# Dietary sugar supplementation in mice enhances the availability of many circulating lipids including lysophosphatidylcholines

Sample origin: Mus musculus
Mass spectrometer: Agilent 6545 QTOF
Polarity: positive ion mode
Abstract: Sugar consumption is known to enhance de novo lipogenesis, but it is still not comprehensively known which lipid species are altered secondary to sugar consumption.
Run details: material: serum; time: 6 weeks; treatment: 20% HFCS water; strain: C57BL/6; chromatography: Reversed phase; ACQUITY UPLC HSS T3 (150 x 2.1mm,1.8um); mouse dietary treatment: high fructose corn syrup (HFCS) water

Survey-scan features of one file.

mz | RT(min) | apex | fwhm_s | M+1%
1581.7 | 17.45 | 3.7e2 | 3 | -
159.0 | 17.45 | 3.6e2 | 2 | -
900.6 | 17.46 | 1.8e3 | 12 | 50
1238.4 | 17.46 | 1.3e3 | 5 | 27
1573.2 | 17.46 | 1.2e3 | 6 | -
1201.4 | 17.46 | 7.0e2 | 6 | 53
1200.9 | 17.46 | 6.5e2 | 7 | 86
1617.7 | 17.46 | 6.4e2 | 4 | 106
673.6 | 17.46 | 4.7e2 | 7 | -
1606.7 | 17.46 | 4.4e2 | 3 | 77
748.5 | 17.46 | 4.3e2 | 10 | -
752.6 | 17.46 | 4.2e2 | 17 | -
1030.5 | 17.46 | 3.1e2 | 2 | -
833.1 | 17.47 | 1.9e3 | 9 | 28
1642.2 | 17.47 | 1.7e3 | 5 | 97
1237.9 | 17.47 | 1.4e3 | 5 | 46
821.6 | 17.47 | 1.4e3 | 8 | 48
1618.2 | 17.47 | 1.1e3 | 5 | 87
1008.5 | 17.47 | 8.3e2 | 10 | 44
1226.4 | 17.47 | 7.3e2 | 6 | 51
1226.9 | 17.47 | 6.2e2 | 5 | -
1642.7 | 17.47 | 4.4e2 | 3 | 63
1607.2 | 17.47 | 4.4e2 | 5 | -
1631.2 | 17.47 | 3.9e2 | 3 | 79
1214.9 | 17.47 | 3.6e2 | 5 | -
783.6 | 17.47 | 3.3e2 | 2 | -
1630.7 | 17.47 | 3.1e2 | 2 | 143
550.6 | 17.48 | 1.5e3 | 9 | -
822.1 | 17.48 | 1.2e3 | 7 | 29
530.4 | 17.48 | 9.3e2 | 5 | 41
1237.4 | 17.48 | 8.9e2 | 5 | -
586.5 | 17.48 | 5.1e2 | 9 | -
1574.5 | 17.48 | 4.3e2 | 4 | -
1225.9 | 17.49 | 9.9e2 | 6 | -
820.6 | 17.49 | 8.7e2 | 4 | -
1225.4 | 17.49 | 5.3e2 | 8 | -
1599.2 | 17.50 | 3.9e2 | 5 | -
742.0 | 17.51 | 5.1e2 | 6 | -
1168.7 | 17.52 | 4.1e2 | 5 | -
868.7 | 17.53 | 1.0e3 | 7 | 65
1169.2 | 17.53 | 5.1e2 | 6 | -
742.5 | 17.53 | 4.6e2 | 4 | -
854.6 | 17.54 | 9.4e2 | 6 | 48
551.6 | 17.54 | 6.3e2 | 11 | -
1179.7 | 17.54 | 4.7e2 | 4 | 74
280.3 | 17.54 | 4.4e2 | 5 | -
1180.2 | 17.55 | 4.4e2 | 5 | -
616.5 | 17.56 | 4.5e2 | 3 | -
484.4 | 17.56 | 4.3e2 | 7 | -
818.6 | 17.56 | 3.8e2 | 5 | -
774.9 | 17.56 | 3.7e2 | 5 | -
858.6 | 17.57 | 1.3e3 | 8 | -
704.5 | 17.57 | 4.3e2 | 22 | -
1456.9 | 17.57 | 1.7e3 | 6 | 88
1478.9 | 17.57 | 1.4e3 | 6 | 74
775.4 | 17.57 | 3.4e2 | 4 | -
492.4 | 17.58 | 1.2e3 | 5 | -
917.6 | 17.58 | 6.7e2 | 13 | -
594.5 | 17.58 | 4.8e2 | 3 | -
857.6 | 17.58 | 4.5e2 | 6 | -
1157.2 | 17.58 | 4.0e2 | 2 | -
859.6 | 17.59 | 7.3e2 | 7 | -
820.6 | 17.60 | 1.4e3 | 4 | -
631.6 | 17.60 | 9.6e2 | 5 | 43
1155.7 | 17.60 | 3.0e2 | 3 | 111
821.1 | 17.61 | 1.5e3 | 7 | -
796.1 | 17.61 | 5.7e2 | 18 | -
891.6 | 17.61 | 3.8e2 | 6 | -
493.4 | 17.61 | 3.8e2 | 5 | -
913.6 | 17.61 | 3.4e2 | 3 | -
844.7 | 17.62 | 8.4e2 | 17 | 58
795.6 | 17.62 | 6.2e2 | 18 | -
283.3 | 17.62 | 4.9e2 | 6 | -
1213.9 | 17.62 | 1.3e3 | 5 | -
1214.4 | 17.62 | 8.5e2 | 8 | -
1189.4 | 17.62 | 3.8e2 | 8 | -
772.5 | 17.62 | 3.2e2 | 9 | -
1548.2 | 17.62 | 3.2e2 | 5 | -
830.6 | 17.63 | 5.7e2 | 16 | -
1607.2 | 17.64 | 3.6e2 | 5 | -
1188.9 | 17.65 | 5.5e2 | 8 | -
1607.7 | 17.65 | 3.2e2 | 4 | -
798.6 | 17.66 | 1.3e3 | 6 | 24
1536.2 | 17.66 | 8.9e2 | 6 | 104
710.6 | 17.66 | 8.4e2 | 6 | 58
1568.2 | 17.66 | 4.0e2 | 5 | -
1599.2 | 17.66 | 3.2e2 | 6 | -
798.1 | 17.67 | 2.0e3 | 8 | 26
1594.7 | 17.67 | 8.3e2 | 6 | 79
985.6 | 17.67 | 6.0e2 | 15 | -
718.5 | 17.67 | 6.0e2 | 7 | -
1214.9 | 17.67 | 5.3e2 | 9 | -
1188.4 | 17.67 | 4.6e2 | 7 | -
796.6 | 17.67 | 3.9e2 | 11 | -
548.5 | 17.67 | 3.6e2 | 5 | -
827.6 | 17.67 | 3.1e2 | 9 | -
1235.4 | 17.67 | 4.3e2 | 5 | 120
1190.4 | 17.67 | 3.8e2 | 7 | 112
806.1 | 17.67 | 3.1e2 | 3 | -
1190.9 | 17.68 | 5.9e2 | 6 | -
568.4 | 17.68 | 4.9e2 | 3 | -
1243.9 | 17.68 | 4.3e2 | 5 | 115
1230.9 | 17.68 | 3.9e2 | 6 | -
984.5 | 17.69 | 1.1e3 | 12 | -
1244.4 | 17.69 | 5.6e2 | 7 | -
1235.9 | 17.69 | 5.2e2 | 7 | -
1215.4 | 17.69 | 4.5e2 | 4 | -
831.6 | 17.69 | 3.6e2 | 11 | -
748.5 | 17.69 | 3.2e2 | 7 | -
848.5 | 17.70 | 4.7e2 | 7 | -
798.6 | 17.71 | 1.0e3 | 2 | -
751.6 | 17.71 | 9.8e2 | 3 | -
805.6 | 17.71 | 3.7e2 | 5 | -
944.6 | 17.72 | 6.8e2 | 14 | -
1006.5 | 17.72 | 6.4e2 | 17 | -
1231.4 | 17.72 | 4.3e2 | 7 | -
908.6 | 17.72 | 3.9e2 | 18 | -
159.0 | 17.72 | 3.4e2 | 3 | -
818.6 | 17.72 | 1.0e3 | 7 | 49
848.6 | 17.74 | 5.2e2 | 7 | -
849.6 | 17.75 | 4.7e2 | 5 | -
945.6 | 17.75 | 3.9e2 | 12 | -
866.5 | 17.76 | 1.5e3 | 16 | -
561.5 | 17.76 | 7.8e2 | 6 | -
895.6 | 17.76 | 5.5e2 | 22 | -
538.5 | 17.77 | 1.7e3 | 6 | 45
625.6 | 17.77 | 1.1e3 | 6 | 39
520.5 | 17.77 | 1.1e3 | 6 | 41
1346.1 | 17.77 | 4.2e2 | 4 | 67
870.6 | 17.77 | 3.3e2 | 11 | -
639.6 | 17.78 | 4.3e2 | 4 | -
660.5 | 17.78 | 3.9e2 | 10 | -
774.6 | 17.79 | 7.3e2 | 11 | -
806.6 | 17.79 | 7.0e2 | 17 | -
855.7 | 17.80 | 3.7e2 | 4 | -
869.5 | 17.81 | 4.0e2 | 12 | -
909.5 | 17.81 | 3.1e2 | 8 | -
775.6 | 17.82 | 4.5e2 | 5 | -
744.5 | 17.82 | 3.8e2 | 9 | -
849.6 | 17.82 | 3.2e2 | 5 | -
867.5 | 17.82 | 9.7e2 | 15 | -
220.9 | 17.82 | 4.8e2 | 10 | -
794.6 | 17.83 | 3.5e2 | 6 | -
1007.5 | 17.83 | 3.5e2 | 14 | -
752.6 | 17.84 | 7.5e2 | 7 | 56
704.5 | 17.84 | 4.1e2 | 14 | -
360.4 | 17.85 | 5.1e2 | 5 | -
335.2 | 17.85 | 4.7e2 | 4 | -
627.3 | 17.86 | 6.2e2 | 4 | -
643.3 | 17.87 | 5.3e2 | 5 | -
748.5 | 17.87 | 7.3e2 | 5 | -
159.0 | 17.87 | 3.1e2 | 6 | -
673.6 | 17.89 | 1.9e3 | 5 | 56
820.6 | 17.89 | 9.9e2 | 2 | -
608.5 | 17.89 | 7.0e2 | 6 | 51
687.6 | 17.89 | 6.6e2 | 5 | 57
429.4 | 17.89 | 4.9e2 | 57 | -
777.6 | 17.89 | 3.8e2 | 9 | -
744.6 | 17.90 | 1.2e3 | 2 | -
242.9 | 17.90 | 4.3e2 | 15 | -
616.5 | 17.90 | 4.0e2 | 79 | -
917.6 | 17.91 | 4.5e2 | 12 | -
484.4 | 17.91 | 3.4e2 | 5 | -
586.5 | 17.91 | 1.1e3 | 6 | 47
1271.5 | 17.92 | 3.0e2 | 11 | -
766.5 | 17.93 | 1.1e3 | 5 | 34
821.6 | 17.93 | 7.4e2 | 5 | -
862.6 | 17.93 | 3.1e2 | 8 | -
744.6 | 17.94 | 2.0e3 | 4 | 46
858.6 | 17.94 | 1.5e3 | 7 | 49
1054.5 | 17.94 | 3.7e2 | 6 | -
445.4 | 17.95 | 1.7e3 | 9 | 32
820.6 | 17.96 | 1.6e3 | 4 | 52
822.1 | 17.96 | 8.9e2 | 9 | -
842.6 | 17.96 | 4.7e2 | 9 | -
870.7 | 17.96 | 4.7e2 | 11 | -
846.6 | 17.96 | 4.4e2 | 12 | -
1033.5 | 17.96 | 3.3e2 | 4 | -
834.1 | 17.96 | 3.1e2 | 7 | -
1010.6 | 17.97 | 6.8e2 | 9 | 57
1647.2 | 17.97 | 3.6e2 | 4 | -
820.6 | 17.98 | 1.3e3 | 5 | 66
824.1 | 17.98 | 5.0e2 | 4 | -
1240.9 | 17.98 | 3.2e2 | 4 | -
835.1 | 17.99 | 2.0e3 | 7 | 25
892.6 | 17.99 | 1.5e3 | 11 | -
970.6 | 17.99 | 5.7e2 | 11 | 63
838.6 | 18.00 | 1.2e3 | 13 | -
823.6 | 18.00 | 3.8e2 | 8 | -
766.6 | 18.00 | 3.8e2 | 3 | -
860.6 | 18.00 | 3.5e2 | 11 | -
1646.2 | 18.00 | 3.4e2 | 4 | -
1032.5 | 18.01 | 5.3e2 | 10 | -
797.6 | 18.01 | 3.9e2 | 11 | -
839.6 | 18.02 | 6.2e2 | 9 | -
822.6 | 18.02 | 5.7e2 | 4 | -
744.5 | 18.02 | 4.3e2 | 5 | -
716.4 | 18.02 | 3.2e2 | 4 | -
936.6 | 18.03 | 3.8e2 | 15 | -
752.6 | 18.04 | 4.0e2 | 5 | -
864.6 | 18.04 | 3.5e2 | 4 | -
744.6 | 18.05 | 5.0e2 | 4 | -
791.6 | 18.05 | 3.3e2 | 8 | -
360.4 | 18.06 | 1.4e3 | 6 | 29
863.7 | 18.06 | 7.6e2 | 5 | 50
720.6 | 18.06 | 5.5e2 | 10 | 46
877.7 | 18.06 | 4.1e2 | 5 | -
440.4 | 18.06 | 3.1e2 | 8 | -
563.5 | 18.06 | 1.5e3 | 5 | 39
585.5 | 18.06 | 7.6e2 | 7 | 48
794.6 | 18.06 | 6.1e2 | 6 | 49
664.5 | 18.06 | 5.3e2 | 12 | 63
613.5 | 18.06 | 3.7e2 | 7 | -
856.6 | 18.06 | 3.3e2 | 7 | -
284.3 | 18.06 | 3.0e2 | 5 | -
607.5 | 18.07 | 3.2e2 | 4 | -
1470.9 | 18.08 | 7.6e2 | 6 | 87
762.6 | 18.08 | 4.2e2 | 5 | -
704.5 | 18.08 | 3.3e2 | 21 | -
820.5 | 18.09 | 1.4e3 | 7 | -
824.6 | 18.09 | 1.1e3 | 8 | 54
1492.9 | 18.09 | 9.2e2 | 5 | 75
752.6 | 18.09 | 5.0e2 | 5 | -
768.9 | 18.09 | 4.8e2 | 7 | -
769.4 | 18.09 | 3.4e2 | 6 | -
802.6 | 18.10 | 6.6e2 | 6 | 45
530.5 | 18.10 | 5.1e2 | 7 | -
567.4 | 18.10 | 3.8e2 | 6 | -
696.5 | 18.11 | 4.6e2 | 5 | -
529.5 | 18.12 | 8.6e2 | 7 | -
718.6 | 18.12 | 3.8e2 | 2 | -
748.6 | 18.12 | 3.2e2 | 8 | -
660.5 | 18.13 | 3.8e2 | 38 | -
220.9 | 18.15 | 6.1e2 | 24 | -
768.6 | 18.15 | 5.8e2 | 16 | -
747.6 | 18.16 | 1.1e3 | 12 | -
1109.7 | 18.16 | 4.4e2 | 6 | 88
663.5 | 18.17 | 9.9e2 | 8 | -
832.6 | 18.17 | 5.3e2 | 6 | -
658.5 | 18.18 | 5.9e2 | 5 | -
338.3 | 18.18 | 5.4e2 | 111 | -
528.4 | 18.18 | 4.2e2 | 38 | -
769.6 | 18.18 | 3.5e2 | 10 | -
761.6 | 18.19 | 1.0e3 | 9 | -
679.5 | 18.19 | 3.6e2 | 5 | -
562.5 | 18.20 | 5.8e2 | 4 | -
242.9 | 18.20 | 5.2e2 | 23 | -
450.4 | 18.21 | 4.6e2 | 6 | -
159.0 | 18.21 | 3.8e2 | 17 | -
540.5 | 18.21 | 3.8e2 | 4 | -
759.6 | 18.21 | 3.5e2 | 9 | -
823.5 | 18.22 | 5.8e2 | 7 | -
264.9 | 18.22 | 3.8e2 | 11 | -
805.6 | 18.23 | 3.5e2 | 3 | -
792.6 | 18.25 | 3.6e2 | 8 | -
890.5 | 18.25 | 3.5e2 | 2 | -
822.5 | 18.25 | 1.3e3 | 6 | 33
770.6 | 18.25 | 4.8e2 | 7 | -
865.7 | 18.26 | 4.2e2 | 6 | -
822.6 | 18.27 | 7.7e2 | 9 | 56
838.6 | 18.29 | 1.2e3 | 10 | -
159.0 | 18.29 | 3.3e2 | 6 | -
639.5 | 18.30 | 6.1e2 | 8 | 51
832.6 | 18.30 | 4.2e2 | 12 | -
818.6 | 18.30 | 4.1e2 | 8 | -
796.6 | 18.31 | 1.1e3 | 6 | 53
636.6 | 18.31 | 3.4e2 | 4 | -
851.6 | 18.31 | 3.3e2 | 4 | -
860.6 | 18.32 | 4.9e2 | 7 | -
703.5 | 18.32 | 3.2e2 | 3 | -
902.6 | 18.33 | 1.2e3 | 10 | -
839.6 | 18.33 | 7.2e2 | 11 | 41
572.4 | 18.34 | 4.6e2 | 115 | -
595.6 | 18.34 | 3.4e2 | 5 | -
761.6 | 18.35 | 6.7e2 | 5 | -
702.5 | 18.35 | 6.0e2 | 8 | -
785.6 | 18.35 | 5.4e2 | 17 | -
724.5 | 18.35 | 3.3e2 | 4 | -
283.3 | 18.36 | 8.8e2 | 38 | -
788.6 | 18.36 | 8.6e2 | 10 | -
581.6 | 18.36 | 6.9e2 | 8 | 40
575.5 | 18.36 | 4.4e2 | 7 | -
864.5 | 18.37 | 4.8e2 | 9 | -
759.6 | 18.38 | 7.3e2 | 2 | -
801.6 | 18.39 | 4.6e2 | 9 | -
788.6 | 18.40 | 2.0e3 | 2 | -
440.4 | 18.40 | 3.4e2 | 4 | -
807.6 | 18.40 | 4.7e2 | 7 | -
484.4 | 18.40 | 4.6e2 | 28 | -
785.7 | 18.41 | 9.9e2 | 7 | 60
759.6 | 18.41 | 7.3e2 | 4 | 67
781.6 | 18.41 | 3.8e2 | 8 | -
728.6 | 18.42 | 3.6e2 | 3 | -
784.6 | 18.43 | 9.6e2 | 15 | -
716.4 | 18.43 | 3.5e2 | 15 | -
159.0 | 18.44 | 3.6e2 | 3 | -
748.5 | 18.45 | 3.3e2 | 12 | -
763.6 | 18.45 | 1.5e3 | 11 | -
658.5 | 18.45 | 3.5e2 | 5 | -
722.5 | 18.45 | 3.0e2 | 8 | -
663.5 | 18.46 | 6.9e2 | 6 | 61
639.6 | 18.46 | 5.2e2 | 4 | -
822.6 | 18.49 | 3.8e2 | 9 | -
778.7 | 18.50 | 6.4e2 | 6 | -
833.6 | 18.50 | 9.9e2 | 2 | -
794.6 | 18.50 | 3.2e2 | 6 | -
870.6 | 18.51 | 6.9e2 | 12 | -
776.5 | 18.51 | 5.4e2 | 9 | -
894.6 | 18.51 | 3.6e2 | 6 | -
704.6 | 18.51 | 3.2e2 | 2 | -
514.4 | 18.52 | 1.7e3 | 6 | 48
1008.5 | 18.52 | 5.0e2 | 14 | -
947.6 | 18.52 | 3.6e2 | 13 | -
429.4 | 18.52 | 3.4e2 | 4 | -
908.6 | 18.52 | 3.1e2 | 13 | -
772.6 | 18.53 | 6.2e2 | 10 | 71
833.7 | 18.54 | 2.0e3 | 2 | 63
846.7 | 18.54 | 6.8e2 | 6 | 54
1205.4 | 18.55 | 5.0e2 | 4 | -
1598.2 | 18.55 | 4.0e2 | 4 | 94
792.6 | 18.55 | 3.0e2 | 10 | -
1484.9 | 18.55 | 9.1e2 | 6 | 77
1506.9 | 18.55 | 8.8e2 | 6 | 88
869.6 | 18.55 | 8.1e2 | 14 | -
800.1 | 18.55 | 6.5e2 | 8 | -
812.1 | 18.55 | 6.1e2 | 5 | -
799.6 | 18.55 | 6.1e2 | 7 | -
777.6 | 18.55 | 5.7e2 | 9 | -
792.6 | 18.55 | 5.5e2 | 8 | -
1204.9 | 18.55 | 4.4e2 | 5 | -
1169.7 | 18.55 | 3.9e2 | 4 | 64
770.6 | 18.55 | 3.5e2 | 4 | -
806.6 | 18.55 | 3.3e2 | 7 | -
822.1 | 18.55 | 3.2e2 | 2 | -
1576.2 | 18.55 | 3.0e2 | 4 | 85
529.5 | 18.56 | 1.8e3 | 6 | 41
1170.2 | 18.56 | 4.7e2 | 5 | -
569.5 | 18.56 | 4.6e2 | 7 | -
756.6 | 18.56 | 4.6e2 | 3 | -
832.6 | 18.56 | 4.4e2 | 10 | -
798.5 | 18.56 | 3.5e2 | 5 | -
909.6 | 18.56 | 3.3e2 | 5 | -
778.7 | 18.57 | 5.3e2 | 4 | -
1159.3 | 18.57 | 4.6e2 | 4 | -
868.6 | 18.58 | 1.6e3 | 12 | -
776.6 | 18.58 | 1.1e3 | 6 | -
690.5 | 18.58 | 9.7e2 | 6 | -
946.6 | 18.58 | 6.3e2 | 15 | -
484.4 | 18.58 | 3.7e2 | 12 | -
1158.8 | 18.58 | 3.5e2 | 2 | -
783.6 | 18.58 | 3.1e2 | 6 | -
728.6 | 18.59 | 9.7e2 | 5 | 52
786.7 | 18.59 | 4.6e2 | 7 | -
369.4 | 18.59 | 4.5e2 | 6 | -
897.6 | 18.59 | 4.1e2 | 11 | -
826.6 | 18.59 | 4.1e2 | 5 | -
832.7 | 18.59 | 3.9e2 | 5 | -
871.6 | 18.59 | 3.3e2 | 3 | -
684.6 | 18.59 | 1.6e3 | 6 | 45
780.6 | 18.59 | 8.6e2 | 5 | 62
1486.9 | 18.59 | 4.5e2 | 4 | -
775.9 | 18.59 | 4.1e2 | 7 | -
689.5 | 18.60 | 2.0e3 | 7 | -
705.5 | 18.60 | 4.9e2 | 5 | -
802.6 | 18.60 | 4.4e2 | 5 | -
807.6 | 18.61 | 3.8e2 | 4 | -
920.6 | 18.64 | 3.2e2 | 7 | -
704.5 | 18.64 | 3.4e2 | 21 | -
837.6 | 18.65 | 5.3e2 | 17 | -
936.6 | 18.65 | 4.6e2 | 22 | -
429.4 | 18.65 | 3.9e2 | 4 | -
660.5 | 18.65 | 3.6e2 | 15 | -
374.4 | 18.66 | 1.1e3 | 6 | 37
284.3 | 18.66 | 3.4e2 | 7 | -
760.6 | 18.68 | 8.8e2 | 12 | -
242.9 | 18.73 | 4.5e2 | 12 | -
580.4 | 18.74 | 6.4e2 | 6 | -
730.6 | 18.74 | 9.9e2 | 5 | 57
804.5 | 18.74 | 8.8e2 | 3 | 82
892.5 | 18.74 | 3.5e2 | 9 | -
369.4 | 18.75 | 3.3e2 | 5 | -
804.6 | 18.77 | 1.9e3 | 4 | 42
484.4 | 18.77 | 3.8e2 | 22 | -
746.6 | 18.77 | 3.6e2 | 6 | -
783.7 | 18.78 | 4.3e2 | 5 | -
800.6 | 18.78 | 3.2e2 | 2 | -
756.6 | 18.79 | 1.6e3 | 6 | 51
794.6 | 18.79 | 5.7e2 | 10 | -
782.7 | 18.80 | 7.9e2 | 6 | -
1441.1 | 18.80 | 6.1e2 | 3 | 82
703.4 | 18.81 | 7.3e2 | 10 | 40
520.5 | 18.81 | 4.2e2 | 5 | -
1252.9 | 18.81 | 3.0e2 | 3 | -
944.7 | 18.82 | 4.7e2 | 6 | -
721.5 | 18.84 | 1.9e3 | 10 | -
584.5 | 18.84 | 3.9e2 | 3 | -
607.4 | 18.84 | 9.6e2 | 6 | 49
1325.9 | 18.84 | 8.1e2 | 5 | 111
770.4 | 18.84 | 5.4e2 | 6 | -
792.6 | 18.85 | 1.7e3 | 7 | 54
